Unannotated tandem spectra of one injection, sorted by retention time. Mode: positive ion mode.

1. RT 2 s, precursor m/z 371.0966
# m/e|Relative
91.0567|13
266.9961|5
268.9763|6
285.0073|100
299.0588|6
355.0666|42

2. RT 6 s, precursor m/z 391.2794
# m/e|Relative
71.0854|16
113.1110|42
148.9623|66
158.9424|6
166.9793|19
247.1616|5
260.9776|33
275.1065|5
276.9764|5
279.1346|100
286.8762|5
305.9379|18
306.8752|10
327.9938|6
331.1086|4
346.9554|5
373.0262|27
373.9917|18

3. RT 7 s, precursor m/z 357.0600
# m/e|Relative
107.9463|33
243.0478|20
245.1173|29
267.1813|55
268.1228|18
268.9636|67
281.1894|25
285.0940|23
294.9367|19
297.2119|15
298.6996|22
311.0261|15
315.9565|18
321.3892|19
338.3631|23
339.0715|100
339.9928|30
340.9893|23

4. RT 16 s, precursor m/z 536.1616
# m/e|Relative
149.0437|47
167.0541|14
221.0825|10
223.0618|9
239.0929|6
281.0490|68
299.0594|100
341.0149|8
344.9735|25
359.0256|15
415.0331|38

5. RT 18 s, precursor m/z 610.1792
# m/e|Relative
149.0436|13
221.0824|28
239.0929|14
281.0485|14
285.0072|36
299.0593|22
344.9738|6
355.0667|100
400.9807|9
415.0327|7
418.9919|7

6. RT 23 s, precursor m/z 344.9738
# m/e|Relative
184.0541|4
213.0451|6
245.1419|5
246.9791|7
255.0138|8
271.1346|5
273.0512|5
283.0391|6
299.0991|9
300.1479|6
301.0692|22
309.0905|6
317.1407|5
326.1042|19
327.1061|100
328.1277|13
329.0475|7

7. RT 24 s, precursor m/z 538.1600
# m/e|Relative
104.1061|8
149.0437|38
151.0401|10
167.0544|12
184.0720|100
281.0493|24
282.0500|14
283.0463|30
299.0594|42
300.0596|21
301.0568|46
344.9738|7
346.9712|15
361.0235|10
417.0319|24
460.9481|7
521.9130|13
522.9133|6

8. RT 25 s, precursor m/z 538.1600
# m/e|Relative
183.9940|7
280.9694|7
282.0073|5
283.0082|10
485.1985|5
493.2604|6
494.2128|11
502.2387|5
503.1875|11
505.1015|29
516.3666|5
519.2535|24
520.2481|59
521.1220|100
528.6008|10
529.4800|12

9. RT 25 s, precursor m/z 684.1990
# m/e|Relative
91.0570|10
99.1180|5
149.0438|42
167.0546|10
184.0717|26
215.1263|6
221.0821|38
225.0414|33
239.0931|15
281.0490|16
285.0081|33
299.0595|16
324.9868|7
341.0149|59
355.0667|27
359.0251|100
400.9744|12
418.9930|6

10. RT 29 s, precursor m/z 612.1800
# m/e|Relative
355.0450|21
356.0656|13
357.0564|33
550.2495|6
552.3239|6
568.2544|14
575.4370|8
576.3325|10
577.3261|14
590.5758|6
593.4877|42
594.3593|100
595.2886|30
600.0263|11
601.0049|15
602.1599|16
603.0986|29
603.9362|11

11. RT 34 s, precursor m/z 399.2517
# m/e|Relative
171.0045|6
198.9980|14
227.0623|16
255.1124|7
285.1369|6
296.1922|7
299.0930|100
337.1256|4
339.1349|6
353.2322|8
355.1216|6
363.1543|7
371.2195|6
381.1557|69
382.1128|12
389.9381|4

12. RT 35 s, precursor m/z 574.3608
# m/e|Relative
385.1703|7
389.2462|4
399.1803|9
512.2223|4
514.3168|7
521.2637|7
530.3137|17
531.3339|5
538.3000|14
539.3075|44
546.1894|5
551.8177|6
554.6865|5
556.2826|100
557.2533|62
557.9664|5
565.0559|27
565.8813|20

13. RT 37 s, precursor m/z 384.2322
# m/e|Relative
227.1258|5
322.1570|8
324.2063|9
325.0905|6
328.1198|5
338.1899|8
339.1040|4
340.1389|13
341.1964|5
348.1874|16
349.1672|13
356.2047|9
365.2677|15
366.2228|100
367.1767|57
368.1046|5
374.9305|10
375.7625|8

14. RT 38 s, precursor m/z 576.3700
# m/e|Relative
413.2593|8
441.3949|8
478.3405|7
516.2572|7
522.4528|7
530.2768|7
531.3036|7
532.3345|20
533.1899|12
540.2623|17
541.2632|22
546.2064|7
554.4876|9
558.2735|100
559.2548|79
565.6563|18
567.1399|18
567.8022|33

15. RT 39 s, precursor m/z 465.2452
# m/e|Relative
91.0523|2
95.0850|3
138.8831|3
184.0137|3
184.7765|3
215.1341|3
241.1544|3
254.9657|3
259.8632|3
264.1193|3
284.0598|3
405.2078|4
447.2310|4
465.2408|100

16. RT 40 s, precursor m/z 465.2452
# m/e|Relative
405.1552|8
407.2123|4
421.1658|9
429.3000|11
430.2909|5
442.9182|4
447.1852|100
448.0905|28
456.0584|19
456.8905|11

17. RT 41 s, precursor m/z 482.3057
# m/e|Relative
422.2099|6
438.2483|7
444.9805|4
446.1727|6
447.2650|6
454.1643|5
458.8667|5
464.1258|100
465.2042|55
466.0469|5
472.9763|22
473.7795|12

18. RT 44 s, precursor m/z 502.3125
# m/e|Relative
281.0814|5
361.2778|85
415.2360|32
430.3214|8
440.3723|6
442.2635|7
444.4069|6
458.2771|11
459.3668|16
466.2549|8
467.4013|7
471.4545|6
479.6986|5
480.7999|6
484.2913|100
485.2914|97
493.1494|19
493.9417|16

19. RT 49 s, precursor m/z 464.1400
# m/e|Relative
94.1062|19
114.0097|19
146.1512|21
147.9325|20
147.9391|19
195.8259|21
296.3379|21
320.8393|22
379.4023|22
383.0778|24
399.4035|23
404.9384|100

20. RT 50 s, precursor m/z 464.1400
# m/e|Relative
339.2984|5
379.2478|5
392.0681|5
403.9828|7
405.4441|5
420.2125|7
422.1484|7
429.3253|8
441.9308|7
446.2539|100
447.1619|71
453.0214|10
454.9998|18
455.7261|11
458.7553|4

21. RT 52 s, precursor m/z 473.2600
# m/e|Relative
375.2181|14
395.3618|7
400.3561|7
410.2820|6
413.1381|21
416.2215|16
417.2608|12
427.2597|6
429.1967|20
431.0915|21
437.2624|27
438.2386|7
443.2253|9
451.5016|16
455.1315|100
456.1772|51
464.0267|27
464.9710|20

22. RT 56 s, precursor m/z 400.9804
# m/e|Relative
171.2227|8
213.0608|10
227.1059|7
299.1507|13
300.1722|28
301.1314|19
339.1891|7
341.1824|11
355.1349|10
357.2610|9
365.2583|12
369.0361|9
373.3188|8
378.8152|9
383.1894|100
384.1726|25
385.9891|24
392.7974|11

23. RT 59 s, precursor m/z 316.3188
# m/e|Relative
106.0224|11
188.1619|6
223.0766|5
229.0560|5
241.1426|4
242.1225|11
254.1934|9
257.2958|11
270.2492|5
273.0374|4
275.0253|6
281.2201|6
288.3342|11
298.1045|62
299.1760|45
300.0303|7
307.2109|5
316.3224|100

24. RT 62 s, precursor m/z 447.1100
# m/e|Relative
343.0113|7
403.1824|5
416.2136|7
429.2421|25
430.1569|10
431.0797|100

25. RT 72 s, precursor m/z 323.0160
# m/e|Relative
98.9836|1
175.0009|1
223.0384|1
223.0867|1
251.0316|3
295.0215|4
304.0218|13
305.0251|5
305.1700|1
323.0157|100

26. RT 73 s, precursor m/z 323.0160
# m/e|Relative
137.0597|5
209.1443|5
211.0901|10
225.1439|5
235.1090|5
253.2203|6
263.1850|17
267.1502|4
277.1236|9
279.0722|8
281.2258|8
281.9134|4
295.1711|6
304.2099|13
305.1387|100
306.1942|16
314.7506|6

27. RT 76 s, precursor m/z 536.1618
# m/e|Relative
149.0437|46
167.0542|13
221.0827|10
223.0619|9
239.0929|6
281.0491|67
299.0595|100
326.9629|4
341.0148|7
344.9734|24
359.0258|15
415.0331|34
520.9143|7

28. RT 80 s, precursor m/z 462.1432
# m/e|Relative
402.2486|4
444.1534|27
445.1402|100
453.3303|4

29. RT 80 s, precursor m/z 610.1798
# m/e|Relative
149.0436|15
167.0540|5
221.0825|25
239.0929|13
281.0490|13
285.0074|36
299.0591|19
344.9738|6
355.0668|100
400.9807|11
415.0328|6
418.9918|7

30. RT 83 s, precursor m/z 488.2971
# m/e|Relative
118.9683|5
281.2614|5
368.1788|5
397.1093|6
398.4235|5
401.0211|20
415.1528|100
428.1840|15
429.2232|11
442.2209|9
443.4294|7
444.3318|13
445.2725|9
453.1615|16
470.0974|55
471.1926|72
479.0880|16
479.8390|22

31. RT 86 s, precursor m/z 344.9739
# m/e|Relative
301.1581|5
309.1982|4
313.3025|4
317.2689|4
326.1803|14
327.1071|100
328.1288|12
329.0319|10

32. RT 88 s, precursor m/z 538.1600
# m/e|Relative
149.0438|91
151.0405|23
167.0544|29
221.0825|15
281.0490|66
282.0489|26
283.0465|53
299.0595|97
300.0605|39
301.0564|100
344.9720|18
345.9748|12
346.9713|36
361.0225|16
417.0309|25
460.9483|31
521.9138|49
522.9106|29

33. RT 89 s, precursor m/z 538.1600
# m/e|Relative
280.9931|8
281.9793|4
282.9880|11
505.0631|31
520.1927|24
521.1118|100

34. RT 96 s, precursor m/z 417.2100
# m/e|Relative
92.1098|5
119.1050|67
120.0220|59
121.0393|14
279.1295|5
296.2387|14
297.1979|31
329.1153|13
355.2733|5
371.3353|5
373.1520|15
381.2123|8
395.2584|6
399.2077|100
400.1476|40
400.9562|37
407.9779|16
408.9455|8

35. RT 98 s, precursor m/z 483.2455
# m/e|Relative
199.1156|8
227.1745|10
313.2858|5
341.2943|6
415.2568|66
421.2828|8
422.3185|4
423.2252|5
439.1616|5
447.1302|12
448.1850|5
453.2555|4
465.1684|100
466.1543|44
474.2668|11
475.0612|6

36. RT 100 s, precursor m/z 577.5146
# m/e|Relative
237.2271|21
239.2686|19
247.2127|16
265.2528|29
479.2528|34
480.3192|18
541.3285|16
542.2812|15
543.2109|17
548.7069|15
555.4034|15
559.3016|98
560.2463|100
561.1690|65
565.7927|47
566.5597|17
568.6807|63
569.3217|42

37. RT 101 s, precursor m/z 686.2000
# m/e|Relative
341.0853|5
342.9954|10
355.1180|7
356.1062|6
357.0691|12
429.0500|27
430.1149|37
431.0862|100
588.4545|8
599.4216|7
600.7865|4
642.4016|8
653.2496|4
668.4254|25
669.3504|8
674.5610|41
675.6722|10
680.6979|5

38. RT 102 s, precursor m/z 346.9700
# m/e|Relative
108.0436|100
109.0466|4
254.0428|10
269.9754|6
311.0397|10
329.0497|31

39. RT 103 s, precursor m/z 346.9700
# m/e|Relative
108.1206|10
239.0733|5
303.1869|6
319.1621|7
328.2783|13
329.0544|100
330.0576|6

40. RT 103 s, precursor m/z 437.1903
# m/e|Relative
98.9833|30
115.1153|1
174.1276|2
195.9155|2
210.9474|6
212.9445|4
242.8557|2
278.2936|2
280.6942|2
303.1201|3
309.0746|2
352.1473|2
437.1885|100

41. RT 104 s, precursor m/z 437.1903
# m/e|Relative
210.9960|13
322.8723|51
324.8516|34
326.9129|9
329.1948|6
339.3082|12
363.2502|7
377.2845|8
381.1959|11
391.4450|5
393.1689|14
401.2547|13
406.6577|7
419.0586|100
420.1011|26
428.4239|24
429.3179|6
437.1891|45

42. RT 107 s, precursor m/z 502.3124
# m/e|Relative
361.3514|74
367.1732|4
415.2574|24
458.1949|10
459.2903|8
459.9260|5
466.1758|4
471.5352|5
472.5768|6
484.2377|56
485.3190|100
486.2369|6
493.0678|6
493.7861|7

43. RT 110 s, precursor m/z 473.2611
# m/e|Relative
397.3802|9
403.2786|6
413.0737|27
415.3005|8
416.2965|23
417.3745|37
425.2926|8
427.6952|24
429.1658|26
430.0743|15
431.1828|21
438.3071|11
451.2661|8
455.2231|100
456.0986|39
456.9183|13
464.1835|20
464.9607|17

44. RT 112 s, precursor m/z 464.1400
# m/e|Relative
123.0543|25
161.0828|14
270.9893|13
300.8701|17
304.0298|14
404.9398|100
446.0013|22

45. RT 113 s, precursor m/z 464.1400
# m/e|Relative
339.3035|5
351.1292|4
404.0114|13
416.1403|7
420.1863|7
421.8343|5
426.3437|5
429.2174|9
436.2595|5
442.9545|5
446.1978|91
447.1402|100
455.2473|29
456.1411|6

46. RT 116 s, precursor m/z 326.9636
# m/e|Relative
98.9835|50
153.0690|2
174.9909|14
233.0354|4
285.0092|2
308.0583|3
326.9611|100

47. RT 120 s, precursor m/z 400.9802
# m/e|Relative
179.0296|1
233.8509|1
247.7772|1
283.2609|1
301.3081|1
384.9500|2
400.9813|100

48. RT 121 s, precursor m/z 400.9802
# m/e|Relative
255.1463|7
283.2030|8
299.1164|20
300.1166|31
301.2658|11
311.2974|16
326.8235|8
340.3056|7
341.1983|10
357.2086|10
365.2855|16
373.0543|12
382.4317|16
383.2737|100
384.1342|27
386.0150|22
392.3698|21
400.9771|62

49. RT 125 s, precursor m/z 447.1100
# m/e|Relative
403.2423|4
416.2513|6
428.3171|4
429.1955|19
430.0821|10
431.0690|100

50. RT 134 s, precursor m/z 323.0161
# m/e|Relative
137.1731|5
223.1732|4
225.1189|4
247.2609|6
251.1283|4
263.1507|4
265.2762|5
267.1670|6
277.1070|13
279.1339|11
281.2364|8
282.1440|4
288.0225|14
291.9281|5
304.3503|24
305.1570|100
306.1325|33

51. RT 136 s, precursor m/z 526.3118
# m/e|Relative
341.2912|18
385.2590|13
421.3139|5
507.4162|9
508.2728|100
509.2731|20
517.7672|7

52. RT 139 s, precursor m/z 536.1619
# m/e|Relative
149.0437|41
167.0542|14
221.0828|9
223.0618|9
239.0932|5
281.0491|67
299.0596|100
341.0146|7
344.9734|22
359.0256|13
415.0334|34
520.9134|10

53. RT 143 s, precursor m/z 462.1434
# m/e|Relative
417.3842|5
427.2042|5
443.2693|5
444.1526|26
445.0814|100
453.0449|10

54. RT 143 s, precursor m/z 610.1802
# m/e|Relative
91.0568|5
149.0438|11
167.0540|4
221.0825|30
239.0930|13
281.0489|12
285.0074|34
299.0594|19
344.9753|4
355.0669|100
400.9804|8
415.0329|7
418.9924|6

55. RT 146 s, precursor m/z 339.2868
# m/e|Relative
198.2482|6
209.1334|5
223.2490|6
241.2299|5
247.2761|5
265.2501|11
267.0880|6
277.2032|8
279.1212|11
283.2744|9
295.1886|6
296.1801|5
303.3216|23
304.3292|23
311.2047|7
321.2224|100
322.2253|79
323.1922|11

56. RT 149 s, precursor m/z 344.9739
# m/e|Relative
301.0771|5
309.1933|7
313.2513|7
326.0970|12
327.0959|100
328.2331|11
329.0468|13

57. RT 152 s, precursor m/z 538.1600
# m/e|Relative
149.0436|68
151.0403|21
167.0532|20
221.0837|10
223.0683|10
281.0489|49
282.0493|24
283.0460|56
299.0592|79
300.0597|35
301.0565|100
345.9741|13
346.9717|25
361.0220|12
417.0306|54
460.9471|18
521.9128|38
522.9117|26

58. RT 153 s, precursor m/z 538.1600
# m/e|Relative
281.0313|7
283.0355|10
505.1318|34
519.5864|5
520.3088|26
521.1583|100

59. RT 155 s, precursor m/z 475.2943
# m/e|Relative
363.1196|15
416.2426|23
419.2068|100
457.1741|19
458.1391|10

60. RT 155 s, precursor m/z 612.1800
# m/e|Relative
91.0570|7
149.0434|18
221.0826|36
223.0772|18
239.0918|11
240.0934|7
281.0473|16
283.0479|8
285.0070|36
286.0069|15
287.0049|25
299.0583|14
301.0564|16
355.0662|62
356.0670|45
357.0652|100
402.9794|13
417.0328|10

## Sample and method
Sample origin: Homo sapiens
Mass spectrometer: LTQ Orbitrap Velos
Preparation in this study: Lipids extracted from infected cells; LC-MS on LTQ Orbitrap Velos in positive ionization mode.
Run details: material: cells; time: 0 h post-infection; treatment: mock infection; strain: 2B4; dose: MOI 5; method: lipidomics, positive ionization, LTQ Orbitrap Velos
Data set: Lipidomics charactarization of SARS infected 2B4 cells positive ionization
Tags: proteomics
Accession: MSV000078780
